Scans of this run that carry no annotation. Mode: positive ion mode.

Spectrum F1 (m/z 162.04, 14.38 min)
{"peaks": [[70.0654, 0.24], [73.0304, 1.00]]}

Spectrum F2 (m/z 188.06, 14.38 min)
{"peaks": [[101.9598, 1.00]]}

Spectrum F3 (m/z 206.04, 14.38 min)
{"peaks": [[150.0331, 1.00]]}

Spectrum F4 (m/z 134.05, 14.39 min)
{"peaks": [[64.9284, 1.00]]}

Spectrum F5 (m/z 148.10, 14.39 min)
{"peaks": [[132.0789, 1.00]]}

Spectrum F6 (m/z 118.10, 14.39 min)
{"peaks": [[58.0658, 1.00], [59.0747, 0.20], [76.9342, 0.37]]}

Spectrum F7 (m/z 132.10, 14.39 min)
{"peaks": [[62.9293, 1.00]]}

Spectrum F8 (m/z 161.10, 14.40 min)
{"peaks": [[105.0712, 1.00], [161.0966, 0.83]]}

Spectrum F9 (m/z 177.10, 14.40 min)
{"peaks": [[149.0254, 1.00]]}

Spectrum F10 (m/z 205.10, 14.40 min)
{"peaks": [[123.0809, 1.00], [149.0182, 0.28], [149.0329, 0.06]]}

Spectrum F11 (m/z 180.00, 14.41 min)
{"peaks": [[180.1080, 1.00]]}

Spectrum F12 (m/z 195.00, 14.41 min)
{"peaks": [[77.0391, 0.30], [95.0485, 0.66], [121.0226, 0.17], [121.0372, 0.21], [121.0667, 0.08], [137.0946, 0.09], [167.0711, 1.00]]}

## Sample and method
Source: Mus musculus
Instrument: ABI Sciex 5600 TripleTOF
Sample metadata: material: serum; genotype: wild type; treatment: none (chow diet); chromatography: Reversed phase; ACQUITY UPLC BEH C18 (100 x 2.1mm,1.7um)
Title: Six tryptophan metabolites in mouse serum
